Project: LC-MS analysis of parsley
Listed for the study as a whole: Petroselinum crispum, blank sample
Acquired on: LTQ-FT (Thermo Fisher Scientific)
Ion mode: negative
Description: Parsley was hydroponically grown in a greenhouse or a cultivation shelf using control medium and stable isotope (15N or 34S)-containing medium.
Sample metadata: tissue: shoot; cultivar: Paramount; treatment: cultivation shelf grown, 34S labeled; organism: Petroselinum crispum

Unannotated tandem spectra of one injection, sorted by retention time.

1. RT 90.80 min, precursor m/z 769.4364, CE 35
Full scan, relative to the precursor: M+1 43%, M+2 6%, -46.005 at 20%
strong (>30%): 724.3588 752.1463 728.9069 701.9543 751.1198
medium (5-30%): 400.0677 722.9186 726.7072 696.2297 753.6822 412.2072 624.5460 634.2293 763.7401 510.5292 544.1443 734.7405 418.0629
weak (<5%): 638.1422 717.1163

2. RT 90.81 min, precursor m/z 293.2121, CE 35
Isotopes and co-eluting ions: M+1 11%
strong (>30%): 185.1848 197.1489 275.0139
medium (5-30%): 249.3070 149.0851 209.1014 125.1245 276.0399 141.0892
weak (<5%): 211.1002 257.2351 213.1779

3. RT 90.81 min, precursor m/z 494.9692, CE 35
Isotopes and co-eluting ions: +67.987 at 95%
strong (>30%): 431.0845
weak (<5%): 476.3159 477.2726

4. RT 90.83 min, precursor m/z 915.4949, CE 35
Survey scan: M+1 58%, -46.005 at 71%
strong (>30%): 853.4342 892.5213 544.8886 843.3889 893.5953 501.2866 783.3362 754.2465 814.1209 651.0291
medium (5-30%): 365.9478 899.5484 855.2914 349.2772 835.9424 785.4957 645.4512 767.3734 360.2672 870.2676 898.4782 663.6697

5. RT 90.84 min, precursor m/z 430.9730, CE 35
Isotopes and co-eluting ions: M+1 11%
strong (>30%): 281.0790 169.0131
medium (5-30%): 412.8466 231.0220 339.2587 387.3540 145.0094 413.4969 302.2965 285.3215 269.0037 414.2750 272.0155 385.3921 310.9324 315.3748
weak (<5%): 261.0562 163.0837 415.3381 205.1228 257.2883 309.1671 388.4631 410.8106 316.2604 153.1582 383.1861 323.6805

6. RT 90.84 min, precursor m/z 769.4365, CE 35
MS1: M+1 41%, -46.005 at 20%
strong (>30%): 596.6707 544.2632 724.1505 725.3746 743.7822 747.2410 366.1290 753.5941
medium (5-30%): 428.9717 707.4448 440.3182 511.2883 748.2322 624.3785 446.3163 641.1202 686.6508 685.7382 327.2105 492.9846 658.4753 734.4153 751.6898 726.4272 674.4186

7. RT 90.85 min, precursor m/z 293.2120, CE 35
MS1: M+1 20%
strong (>30%): 185.1517 197.1114 275.1617
medium (5-30%): 249.2879 125.0789 209.2153 149.0476
weak (<5%): 167.1307 177.1499 223.1897 236.8840 257.2239 276.0163

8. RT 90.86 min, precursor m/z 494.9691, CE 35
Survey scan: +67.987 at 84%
strong (>30%): 431.0365
medium (5-30%): 255.2398

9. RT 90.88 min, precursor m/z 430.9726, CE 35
strong (>30%): 168.9215 281.0566 413.1072
medium (5-30%): 231.0440 387.0865 384.4234 145.0273 412.4156 340.8197 385.3283 414.1244 339.3711 279.1154 269.1585 344.3469 411.4693
weak (<5%): 393.2347 370.7048 377.0064 387.9898 415.2411 328.1033 145.9555 386.2932 318.2248 337.3335 363.3860 324.7220 282.2461 357.4117 428.4026 153.9606

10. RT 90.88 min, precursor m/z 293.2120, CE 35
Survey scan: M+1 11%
strong (>30%): 185.1694 197.1241 275.0964
medium (5-30%): 249.2792 209.0993 125.1489 141.1360 149.0997
weak (<5%): 257.2321 211.1982 275.9327 122.9777 205.2147 231.1981 121.1175 223.2750

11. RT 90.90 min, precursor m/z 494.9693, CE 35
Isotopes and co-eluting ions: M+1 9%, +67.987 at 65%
strong (>30%): 431.0874
weak (<5%): 256.2712 477.2979

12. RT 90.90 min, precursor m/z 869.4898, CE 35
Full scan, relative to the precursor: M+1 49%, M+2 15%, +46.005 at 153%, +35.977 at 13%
strong (>30%): 397.2270 657.2615 591.1736 592.4799 379.1624 610.3497 851.5084 609.2045
medium (5-30%): 676.3649 362.0978 675.2847 415.2635 852.7227 277.3096 380.0524 824.2055 658.0393 598.2977 806.2568 443.2366 796.7759 269.1270 756.6459 398.4084 453.4654 300.9604 361.1756 495.2400 643.3488 485.9326 639.3414
weak (<5%): 333.3095 559.2999 757.4161 834.5693 331.0451

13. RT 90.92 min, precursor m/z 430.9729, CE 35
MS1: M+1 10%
strong (>30%): 281.0785 168.9579
medium (5-30%): 413.3698 387.4116 385.2389 231.0235 269.1860 386.2031 295.1556
weak (<5%): 414.0714 144.9550 219.0772 326.3769 282.0054 384.1271 303.2883 389.4081 312.0906 324.3385 363.2285 342.2240 244.2290 371.6822

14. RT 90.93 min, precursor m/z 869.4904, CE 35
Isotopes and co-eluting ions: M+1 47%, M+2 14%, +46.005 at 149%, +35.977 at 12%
strong (>30%): 379.2090 591.3858 397.1445 609.3128 398.1715 610.4772 592.3845 851.9968
medium (5-30%): 675.3133 658.0959 380.1870 826.4824 361.1152 657.1787 676.2310 416.2769 848.4208 646.2568 681.2884 852.7787 277.2671 302.0437 599.1822 300.9409 727.0158 823.3349 415.2958 806.5557 444.4837 767.3734 526.2949 345.0610 825.1351
weak (<5%): 430.4703 490.3661 650.3740

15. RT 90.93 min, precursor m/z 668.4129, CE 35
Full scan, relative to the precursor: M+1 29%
strong (>30%): 650.5607 215.1699 452.3609
medium (5-30%): 412.2944 621.9132 592.4957 622.5661 434.1799
weak (<5%): 394.2615 596.2476 411.3939 409.1937 624.6447 635.7316 521.1636

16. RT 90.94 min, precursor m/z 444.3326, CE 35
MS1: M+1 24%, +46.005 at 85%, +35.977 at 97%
strong (>30%): 271.3309 142.9894 414.3106
medium (5-30%): 426.5079 388.4765 173.1019 408.3777 312.2811 400.4241 428.4928 155.1631 425.2999 381.2083 354.2238 314.3683 427.5047 356.3569 380.0434 399.3642
weak (<5%): 437.3221 398.3748 200.9950 340.2338 254.9022 441.0721 384.3570 357.4154 390.4712 415.4596

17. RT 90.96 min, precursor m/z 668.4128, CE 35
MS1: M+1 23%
strong (>30%): 650.4091 215.2024 255.2360
medium (5-30%): 452.3749 592.4800
weak (<5%): 651.1458 434.4860 394.1255 621.5471 535.8650 622.5601

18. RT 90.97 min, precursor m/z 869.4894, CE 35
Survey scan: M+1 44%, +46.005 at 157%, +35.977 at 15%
strong (>30%): 591.2344 379.2382 592.3958 397.2770 609.1423 657.3120 380.1328 277.3254 658.0616
medium (5-30%): 851.7252 398.2240 675.2774 676.2317 767.0776 852.5276 415.2490 796.4954 287.0079 678.4373 259.0008 278.2144 803.5497 416.2686 555.6049 613.3362 444.6731 540.1745
weak (<5%): 601.2363 401.3513 833.3020 827.1155 610.1976 325.3246 826.3686 527.2473 509.4653

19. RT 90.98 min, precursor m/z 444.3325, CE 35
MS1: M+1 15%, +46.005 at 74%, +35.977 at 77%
strong (>30%): 270.3039 143.0237 271.2067
medium (5-30%): 414.3714 173.0809 312.2720 400.0378 389.4160 155.1358 326.2682 438.5281 359.1894 428.3336 426.3897
weak (<5%): 337.9416 356.2192 397.9093 375.7990 408.3131 406.3524 352.1847 417.4374 381.3269 427.2656 225.2598

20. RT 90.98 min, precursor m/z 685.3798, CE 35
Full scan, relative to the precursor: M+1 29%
strong (>30%): 513.2151 667.7032 639.1773 423.3403
medium (5-30%): 620.7546 363.3662 652.4871 625.2360 653.6265 321.2975 649.2891 569.4210 504.4936 415.0148 429.2269 501.1421 668.5815 641.2243 657.0803 386.2986 621.4346 545.9087 192.0869 637.0931 381.0320 280.0448 543.6057 622.5074 403.1625 239.2261 235.2202 623.4864 592.9264 503.4258 655.0145
weak (<5%): 613.8740

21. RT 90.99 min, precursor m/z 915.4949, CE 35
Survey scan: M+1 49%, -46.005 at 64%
strong (>30%): 899.4678 751.5890 852.5735 825.4276 274.1873 872.8232 873.4575 819.8101 879.1631
medium (5-30%): 900.9038 871.5489 605.4780 413.2408 801.1428 663.1894 843.0521 771.4507

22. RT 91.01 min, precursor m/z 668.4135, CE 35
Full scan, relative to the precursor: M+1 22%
strong (>30%): 650.5690 215.2148 452.3194
medium (5-30%): 592.3600 649.9205
weak (<5%): 621.7891 393.2321 434.5292 624.4819

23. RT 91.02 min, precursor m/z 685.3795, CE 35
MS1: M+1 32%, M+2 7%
strong (>30%): 279.2729 277.2973
medium (5-30%): 621.0418 639.3171 423.4566 625.3126 667.6028 638.6516 512.8248 513.4426
weak (<5%): 385.2803 601.0822 565.4399 651.3255 653.4358 640.8543 666.4850 647.4746 598.5103 381.1993 319.3918 449.2116 313.2060 325.2305

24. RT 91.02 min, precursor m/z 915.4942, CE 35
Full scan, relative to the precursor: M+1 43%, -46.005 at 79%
strong (>30%): 899.9058 760.5089 512.1536 439.2651 821.5388 597.4504 826.9779 898.4816 872.9784
medium (5-30%): 751.6703 802.6818 899.2346 363.7796 803.8917 753.6036 855.2471 871.3329 367.2983 679.3292 523.2301 874.3353

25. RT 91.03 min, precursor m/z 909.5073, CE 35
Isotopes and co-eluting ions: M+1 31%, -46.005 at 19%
strong (>30%): 825.0683 845.0313 891.0793 869.2807 847.7549 747.0082
medium (5-30%): 792.0345 867.7628 781.4694 863.3656 611.0398 773.7198 442.8907 865.1313 457.4226 675.9609 879.4822 775.8698 565.2649 798.5273 647.9745 751.0809

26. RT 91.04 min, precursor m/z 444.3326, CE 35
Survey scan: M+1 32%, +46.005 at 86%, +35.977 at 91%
strong (>30%): 270.2288 271.1758 142.9531
medium (5-30%): 397.9261 425.8258 414.1760 387.3872 394.3911 388.4471 389.2803 390.1095 155.0613 338.1906 326.3539
weak (<5%): 354.3318 173.0313 340.3387 375.9876 391.8430 360.0211 167.1380 408.2014 345.2922

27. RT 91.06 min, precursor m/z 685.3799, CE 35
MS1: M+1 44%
strong (>30%): 279.3184 277.2765 255.2747 513.3268
medium (5-30%): 621.0769 423.1834 639.6088 638.9979 641.7569 512.5725
weak (<5%): 667.9438 653.4420 649.7972 625.5759 668.9360 463.3935 525.5228 456.9661 391.1417 666.4882 609.4397 395.4324 617.2255 671.7264

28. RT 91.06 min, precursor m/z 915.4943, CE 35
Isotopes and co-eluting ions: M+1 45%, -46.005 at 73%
strong (>30%): 899.2704 789.3049 815.5689 842.6591 894.9726 779.1237
medium (5-30%): 658.9017 298.3328 871.3486 833.2845 420.8942 711.7803 705.7448 861.4666 829.9207 682.0988 463.4120 755.5500 441.3685 793.8306

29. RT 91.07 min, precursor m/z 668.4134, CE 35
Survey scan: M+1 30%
strong (>30%): 651.5065 215.1409 650.5130
medium (5-30%): 216.1340 452.4218 453.4608 435.1957 593.3134 660.0733 394.0739
weak (<5%): 434.0374 624.0616 407.6686 647.4293 573.3400 623.1646 357.3422 441.8456 285.3229 428.8520 655.2729

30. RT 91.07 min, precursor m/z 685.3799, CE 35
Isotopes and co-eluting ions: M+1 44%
strong (>30%): 279.3271
medium (5-30%): 255.2420 277.2723 640.0743 423.3487 278.2082 640.7266 513.1363 622.1387 668.4625 514.0300 453.1837
weak (<5%): 392.3196 389.7169 254.3213 424.0396 642.3848 602.6516 520.2984
